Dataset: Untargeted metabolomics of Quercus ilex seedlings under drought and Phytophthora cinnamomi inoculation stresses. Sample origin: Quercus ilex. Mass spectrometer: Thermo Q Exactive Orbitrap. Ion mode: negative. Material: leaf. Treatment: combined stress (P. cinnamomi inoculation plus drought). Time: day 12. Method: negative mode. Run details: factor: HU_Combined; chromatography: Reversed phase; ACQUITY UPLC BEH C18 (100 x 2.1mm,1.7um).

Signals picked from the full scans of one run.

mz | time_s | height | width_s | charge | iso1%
154.974 | 794 | 2.4e6 | 9 | - | -
266.919 | 794 | 9.5e5 | 4 | - | -
520.910 | 794 | 7.9e5 | 2 | - | -
248.080 | 794 | 3.7e6 | 3 | 2 | 33
114.934 | 794 | 8.8e5 | 3 | - | -
324.868 | 794 | 8.2e5 | 2 | - | -
292.905 | 795 | 8.6e5 | 3 | - | -
164.927 | 795 | 4.2e6 | 5 | - | -
246.852 | 795 | 3.9e6 | 2 | - | -
248.849 | 795 | 3.8e6 | 2 | - | -
113.556 | 795 | 2.8e6 | 4 | - | -
250.847 | 795 | 2.1e6 | 2 | - | -
191.946 | 795 | 1.5e6 | 5 | - | -
309.901 | 795 | 1.2e6 | 3 | - | -
252.845 | 795 | 8.8e5 | 2 | - | -
136.891 | 795 | 8.0e6 | 3 | - | -
174.829 | 795 | 7.8e6 | 2 | - | -
135.895 | 795 | 3.7e6 | 3 | - | -
176.826 | 795 | 2.9e6 | 2 | - | -
112.420 | 795 | 2.7e6 | 2 | - | -
146.966 | 795 | 2.0e6 | 5 | - | -
166.924 | 795 | 1.7e6 | 3 | - | -
132.900 | 795 | 1.6e6 | 3 | - | -
240.933 | 795 | 1.4e6 | 4 | - | -
199.850 | 795 | 1.1e6 | 2 | - | -
260.772 | 795 | 8.8e5 | 3 | - | -
213.911 | 795 | 8.6e5 | 4 | - | -
231.884 | 796 | 3.6e6 | 3 | - | -
396.955 | 796 | 2.5e6 | 2 | - | -
178.963 | 796 | 1.7e6 | 5 | - | -
262.769 | 796 | 1.3e6 | 3 | - | -
233.882 | 796 | 1.1e6 | 2 | - | -
232.915 | 796 | 1.1e6 | 4 | - | -
255.822 | 796 | 9.8e5 | 2 | - | -
232.833 | 796 | 9.6e5 | 3 | - | -
264.766 | 796 | 8.8e5 | 3 | - | -
269.876 | 796 | 8.0e5 | 1 | - | -
104.954 | 796 | 7.7e5 | 5 | - | -
169.834 | 796 | 7.5e5 | 3 | - | -
214.783 | 796 | 7.4e5 | 2 | - | -
268.870 | 796 | 7.3e5 | 4 | - | -
155.865 | 796 | 7.3e6 | 2 | - | -
230.934 | 796 | 5.1e6 | 3 | - | -
246.950 | 796 | 3.4e6 | 3 | - | -
181.947 | 796 | 2.0e6 | 3 | - | -
216.899 | 796 | 1.8e6 | 4 | - | -
111.975 | 796 | 1.5e6 | 3 | - | -
154.869 | 796 | 1.3e6 | 2 | - | -
92.928 | 796 | 1.1e6 | 2 | - | -
230.905 | 796 | 1.0e6 | 2 | - | -
257.819 | 796 | 9.6e5 | 1 | - | -
350.893 | 796 | 8.8e5 | 3 | - | -
156.866 | 796 | 8.8e5 | 2 | - | -
274.887 | 796 | 8.1e5 | 4 | - | -
284.886 | 796 | 8.1e5 | 4 | - | -
151.874 | 796 | 7.8e5 | 1 | - | -
167.837 | 796 | 7.7e5 | 2 | - | -
181.917 | 796 | 7.6e5 | 3 | - | -
201.802 | 796 | 7.0e6 | 1 | - | -
125.001 | 796 | 5.5e6 | 4 | - | -
277.821 | 796 | 3.1e6 | 2 | - | -
193.815 | 796 | 3.1e6 | 1 | - | -
160.842 | 796 | 3.0e6 | 1 | - | -
132.946 | 796 | 2.5e6 | 3 | - | -
162.839 | 796 | 2.2e6 | 2 | - | -
208.952 | 796 | 2.0e6 | 2 | - | -
244.940 | 796 | 1.9e6 | 2 | - | -
205.840 | 796 | 1.4e6 | 2 | - | -
154.898 | 796 | 1.3e6 | 2 | - | -
207.837 | 796 | 1.2e6 | 2 | - | -
79.957 | 796 | 1.2e6 | 3 | - | -
157.863 | 796 | 1.2e6 | 2 | - | -
175.981 | 796 | 1.1e6 | 2 | - | -
126.953 | 796 | 8.9e5 | 5 | - | -
291.786 | 796 | 8.7e5 | 1 | - | -
112.404 | 796 | 8.1e5 | 5 | - | -
271.832 | 796 | 8.0e5 | 2 | - | -
328.911 | 796 | 7.8e5 | 3 | - | -
154.928 | 797 | 6.3e6 | 4 | - | -
156.925 | 797 | 1.8e6 | 4 | - | -
119.947 | 797 | 1.3e6 | 3 | - | -
126.905 | 797 | 1.1e6 | 4 | - | -
112.421 | 797 | 9.9e5 | 3 | - | -
137.892 | 797 | 9.5e5 | 3 | - | -
158.991 | 797 | 8.4e5 | 6 | - | -
123.012 | 797 | 8.0e5 | 4 | - | -
113.571 | 797 | 7.3e5 | 5 | - | -
384.935 | 797 | 4.9e6 | 2 | - | -
113.557 | 797 | 4.2e6 | 3 | - | -
112.418 | 797 | 4.2e6 | 3 | - | -
351.843 | 797 | 2.2e6 | 3 | - | -
102.957 | 797 | 2.0e6 | 5 | - | -
353.840 | 797 | 1.4e6 | 2 | - | -
222.915 | 797 | 7.6e5 | 4 | - | -
159.965 | 797 | 7.5e5 | 3 | - | -
293.049 | 797 | 2.1e6 | 4 | - | -
305.049 | 797 | 1.8e6 | 4 | 1 | 15
113.553 | 797 | 1.2e6 | 3 | - | -
112.423 | 797 | 1.2e6 | 3 | - | -
330.921 | 797 | 1.1e6 | 2 | - | -
382.940 | 798 | 1.9e6 | 2 | - | -
425.909 | 798 | 1.1e6 | 1 | - | -
478.922 | 798 | 9.3e5 | 1 | - | -
421.914 | 798 | 7.9e5 | 2 | - | -
212.939 | 798 | 1.2e6 | 10 | - | -
287.038 | 798 | 9.6e5 | 4 | - | -
91.004 | 798 | 3.5e6 | 18 | - | -
178.978 | 798 | 1.5e6 | 14 | - | -
113.557 | 798 | 1.2e6 | 2 | - | -
284.916 | 798 | 2.6e6 | 11 | - | -
336.887 | 798 | 2.2e6 | 14 | - | -
248.909 | 798 | 1.5e6 | 6 | - | -
220.054 | 799 | 1.2e6 | 22 | - | -
143.035 | 799 | 9.7e5 | 41 | - | -
278.899 | 800 | 2.4e6 | 12 | - | -
232.902 | 800 | 9.1e5 | 16 | - | -
398.858 | 800 | 7.5e5 | 7 | - | -
184.944 | 800 | 7.5e5 | 14 | - | -
117.929 | 800 | 2.2e6 | 78 | - | -
330.870 | 800 | 1.2e6 | 12 | - | -
184.957 | 800 | 8.7e5 | 10 | - | -
250.944 | 800 | 9.2e5 | 8 | - | -
89.024 | 801 | 1.8e6 | 4 | - | -
110.985 | 801 | 1.1e6 | 19 | - | -
277.033 | 801 | 8.7e5 | 29 | - | -
132.868 | 801 | 1.8e6 | 11 | - | -
270.889 | 801 | 8.4e5 | 11 | - | -
316.853 | 801 | 7.7e5 | 13 | - | -
134.865 | 802 | 9.1e5 | 11 | - | -
101.024 | 802 | 1.5e6 | 14 | - | -
173.045 | 802 | 1.3e6 | 21 | - | -
434.864 | 803 | 1.0e6 | 19 | - | -
221.947 | 804 | 6.8e6 | 16 | 1 | 4
100.934 | 805 | 3.3e6 | 4 | - | -
227.913 | 805 | 1.2e6 | 19 | - | -
113.989 | 806 | 6.7e6 | 6 | - | -
345.835 | 806 | 2.0e6 | 36 | - | -
465.794 | 806 | 1.1e6 | 36 | - | -
358.819 | 806 | 9.0e5 | 35 | - | -
91.004 | 806 | 5.0e6 | 2 | - | -
125.024 | 807 | 3.1e6 | 18 | - | -
315.845 | 807 | 1.8e6 | 38 | - | -
294.871 | 807 | 7.3e5 | 25 | - | -
443.812 | 807 | 1.4e6 | 53 | 1 | 16
91.004 | 808 | 4.8e6 | 2 | - | -
239.077 | 808 | 1.1e6 | 50 | - | -
247.858 | 809 | 4.9e6 | 43 | 1 | 3
91.004 | 809 | 4.7e6 | 2 | - | -
147.030 | 809 | 9.0e5 | 85 | - | -
100.934 | 810 | 2.9e6 | 6 | - | -
113.989 | 811 | 6.4e6 | 4 | - | -
145.931 | 811 | 2.1e6 | 85 | - | -
112.982 | 811 | 1.8e6 | 3 | - | -
101.024 | 811 | 1.2e6 | 29 | - | -
89.024 | 811 | 1.8e6 | 19 | - | -
96.966 | 812 | 1.0e6 | 3 | - | -
112.982 | 813 | 1.8e6 | 2 | - | -
391.840 | 815 | 8.8e5 | 55 | - | -
113.989 | 816 | 7.1e6 | 6 | - | -
100.934 | 816 | 2.3e6 | 7 | - | -
112.981 | 816 | 2.1e6 | 5 | - | -
142.975 | 818 | 3.8e6 | 43 | - | -
112.982 | 818 | 2.0e6 | 6 | - | -
112.982 | 820 | 2.1e6 | 3 | - | -
96.966 | 823 | 8.7e5 | 4 | - | -
112.981 | 823 | 2.2e6 | 3 | - | -
100.934 | 823 | 2.1e6 | 3 | - | -
125.024 | 823 | 3.3e6 | 12 | - | -
89.024 | 823 | 1.9e6 | 7 | - | -
113.989 | 824 | 7.0e6 | 5 | - | -
75.009 | 824 | 8.0e5 | 26 | - | -
100.934 | 825 | 2.1e6 | 2 | - | -
314.896 | 825 | 8.1e5 | 55 | - | -
247.849 | 825 | 7.6e5 | 51 | - | -
112.982 | 826 | 2.3e6 | 5 | - | -
87.009 | 827 | 7.7e5 | 84 | - | -
113.989 | 828 | 7.1e6 | 3 | - | -
194.937 | 828 | 2.2e6 | 60 | - | -
100.934 | 830 | 2.1e6 | 6 | - | -
89.024 | 830 | 1.6e6 | 4 | - | -
113.989 | 833 | 7.0e6 | 3 | - | -
112.982 | 833 | 2.2e6 | 2 | - | -
125.024 | 834 | 3.1e6 | 3 | - | -
112.981 | 834 | 2.1e6 | 3 | - | -
89.024 | 834 | 1.6e6 | 5 | - | -
98.956 | 834 | 1.0e6 | 50 | - | -
100.934 | 836 | 2.2e6 | 8 | - | -
75.009 | 837 | 7.3e5 | 4 | - | -
125.024 | 837 | 2.8e6 | 5 | - | -
112.982 | 838 | 2.3e6 | 10 | - | -
75.009 | 839 | 7.4e5 | 2 | - | -
113.989 | 840 | 6.9e6 | 2 | - | -
113.989 | 841 | 6.9e6 | 2 | - | -
101.024 | 843 | 9.0e5 | 10 | - | -
112.982 | 845 | 1.9e6 | 6 | - | -
100.934 | 846 | 2.3e6 | 5 | - | -
89.024 | 846 | 1.4e6 | 4 | - | -
113.025 | 847 | 7.6e5 | 2 | - | -
125.024 | 849 | 3.0e6 | 28 | - | -
101.024 | 850 | 8.9e5 | 12 | - | -
75.009 | 851 | 7.4e5 | 4 | - | -
100.934 | 852 | 2.0e6 | 2 | - | -
137.024 | 852 | 1.4e6 | 77 | - | -
89.024 | 853 | 1.4e6 | 2 | - | -
89.024 | 854 | 1.3e6 | 2 | - | -
100.934 | 855 | 2.4e6 | 6 | - | -
112.982 | 857 | 2.0e6 | 7 | - | -
75.009 | 857 | 7.7e5 | 6 | - | -
112.982 | 859 | 2.6e6 | 6 | - | -
89.024 | 859 | 1.4e6 | 9 | - | -
75.009 | 861 | 7.7e5 | 3 | - | -
101.024 | 863 | 8.3e5 | 20 | - | -
91.004 | 864 | 7.5e6 | 62 | - | -
113.989 | 864 | 6.7e6 | 4 | - | -
112.982 | 864 | 2.3e6 | 6 | - | -
112.982 | 865 | 2.2e6 | 6 | - | -
100.934 | 866 | 2.4e6 | 12 | - | -
89.024 | 867 | 1.4e6 | 10 | 1 | 6
91.004 | 872 | 7.3e6 | 9 | - | -
117.929 | 872 | 1.8e6 | 7 | - | -
75.009 | 872 | 7.8e5 | 6 | - | -
113.989 | 873 | 7.3e6 | 11 | - | -
89.024 | 874 | 1.1e6 | 3 | - | -
100.934 | 875 | 2.2e6 | 9 | - | -
112.982 | 877 | 2.0e6 | 5 | - | -
117.929 | 879 | 1.7e6 | 4 | - | -
78.959 | 881 | 8.5e6 | 5 | - | -
100.934 | 881 | 2.4e6 | 4 | - | -
112.982 | 883 | 2.1e6 | 9 | - | -
117.929 | 883 | 1.6e6 | 6 | - | -
78.959 | 884 | 7.7e6 | 1 | - | -
75.009 | 884 | 8.5e5 | 16 | - | -
101.024 | 884 | 7.3e5 | 8 | - | -
142.975 | 888 | 2.7e6 | 4 | - | -
78.959 | 888 | 7.8e6 | 2 | - | -
100.934 | 888 | 2.3e6 | 6 | - | -
89.024 | 889 | 1.3e6 | 10 | - | -
87.009 | 889 | 7.4e5 | 8 | - | -
113.989 | 889 | 7.0e6 | 12 | - | -
142.975 | 889 | 2.9e6 | 1 | - | -
78.959 | 891 | 7.5e6 | 1 | - | -
142.975 | 891 | 2.7e6 | 4 | - | -
78.959 | 892 | 7.8e6 | 3 | - | -
100.934 | 893 | 2.2e6 | 6 | - | -
117.929 | 893 | 1.7e6 | 6 | - | -
78.959 | 896 | 7.6e6 | 3 | - | -
96.960 | 898 | 6.5e6 | 2 | - | -
75.009 | 899 | 7.9e5 | 2 | - | -
